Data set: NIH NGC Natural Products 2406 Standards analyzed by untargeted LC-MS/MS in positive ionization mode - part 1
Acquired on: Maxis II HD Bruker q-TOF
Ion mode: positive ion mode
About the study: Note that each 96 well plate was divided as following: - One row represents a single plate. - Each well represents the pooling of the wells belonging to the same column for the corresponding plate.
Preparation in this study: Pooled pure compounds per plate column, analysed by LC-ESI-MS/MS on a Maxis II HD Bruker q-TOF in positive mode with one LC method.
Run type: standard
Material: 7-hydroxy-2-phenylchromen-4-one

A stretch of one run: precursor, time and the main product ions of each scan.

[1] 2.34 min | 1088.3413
strong (>30%): 352.1187 384.1471
medium (5-30%): 188.0686 190.0852 303.0652 334.1083 353.1206 385.1516
weak (<5%): 149.0594 176.0693 191.0882 263.0682 293.0863 320.0971 322.0849 354.1164 366.1302 370.1328

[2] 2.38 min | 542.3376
strong (>30%): 380.2795 542.3336
medium (5-30%): 73.0283 85.0313 91.0396 128.1086 213.1705 480.3015
weak (<5%): 98.0959 99.0431 109.1024 114.0897 153.0547 155.0106 167.1527 241.1171 252.0361 260.1118 336.0851 338.1955 346.2445 362.2664 380.0970 381.2839 401.2269 403.0844 498.3105 502.7901

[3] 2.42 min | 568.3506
strong (>30%): 346.2790 352.1179 508.3351 568.3546
medium (5-30%): 85.0934 86.0956 106.0731 117.0712 123.0423 143.1091 176.0697 190.0842 222.2190 223.2258 224.9545 249.0470 308.1902 323.1085 347.2864 349.8282 351.1121 353.1292 375.1093 401.0735 412.2127 421.2780 491.2041 542.3984

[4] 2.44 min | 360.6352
strong (>30%): 190.0878 320.0968 334.1102 352.1226
medium (5-30%): 132.0822 135.0458 160.0778 176.0700 177.0600 188.0727 189.0739 191.0903 205.0644 209.0613 233.0598 235.0786 263.0732 281.0830 291.0666 293.0798 303.0678 306.0806 306.2837 321.0944 324.2901 342.3033 351.1337 353.1183

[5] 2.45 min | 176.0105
strong (>30%): 86.0023 95.0100 104.0135 116.0077 125.0101
medium (5-30%): 77.9866 86.9936 87.9873 95.9857 96.0045 97.0074 98.9854 105.0177 116.0590 136.9545 146.0105
weak (<5%): 117.0944

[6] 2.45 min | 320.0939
strong (>30%): 320.0954
medium (5-30%): 86.9559 86.9913 100.0746 131.0365 159.0448 161.0438 177.0394 179.0137 180.9877 181.9881 218.0564 218.0781 219.0737 220.0731 242.9764 246.0607 262.0858 264.1059 276.0634 290.0830 305.0713 318.0682
weak (<5%): 183.0678 202.0593 204.0846 219.0193 263.0963

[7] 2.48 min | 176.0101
strong (>30%): 86.0031 95.0090 104.0131 116.0064 125.0145
medium (5-30%): 86.9941 96.0068 97.0012 102.9516 107.0014 137.0116 146.0080
weak (<5%): 105.0158

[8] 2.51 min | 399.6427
strong (>30%): 190.0872 320.0932 352.1198
medium (5-30%): 149.0589 176.0719 188.0717 189.0769 191.0891 205.0659 233.0579 235.0762 262.0882 263.0718 290.0873 291.0647 292.0938 293.0832 303.0698 321.0945 334.1083 351.1373 353.1236
weak (<5%): 135.0467 147.0465 177.0735 223.0780 308.0935 322.1074

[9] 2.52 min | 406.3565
strong (>30%): 334.3086 352.3236 370.3311 388.3436 406.3605
medium (5-30%): 83.0873 95.0536 95.0877 96.0805 100.0788 105.0728 119.0558 121.1013 135.1190 146.0647 152.1339 161.0423 165.1617 178.0555 207.0901 236.2029 254.2148 255.2187 261.0737 335.3260 352.1238 353.3347 371.3471

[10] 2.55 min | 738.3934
strong (>30%): 738.3975
medium (5-30%): 190.0871 352.1181 368.3196 720.3789
weak (<5%): 81.0701 84.0820 95.0839 105.0707 133.1005 149.0989 151.1197 159.0265 161.1300 191.0881 202.1427 332.2968 334.3092 350.2976 353.1302 369.3206 386.3286 544.3643 562.3623 702.3710 703.3798 719.3760 721.3940

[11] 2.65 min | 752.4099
strong (>30%): 752.4109
medium (5-30%): 368.3194 386.3282 734.4009
weak (<5%): 94.0647 95.0855 105.0681 107.0873 109.1013 113.0258 135.1179 141.0182 159.0293 173.0460 175.1471 220.1529 288.2171 332.2983 334.3079 350.3058 351.3077 353.3235 369.3242 387.3339 562.3598 576.3790 735.3890 736.4192

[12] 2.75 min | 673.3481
strong (>30%): 120.0818 150.0927 198.0928 198.1117 246.1124 264.1240 297.1626 309.1597 336.1104 345.1831 424.2234 589.3043 619.3201 637.3229
medium (5-30%): 210.0939 228.0992 278.1902 298.1620 306.1778 327.1675 328.1728 346.1881 355.1711 373.1756 391.1950 472.2481 620.3188 673.3422
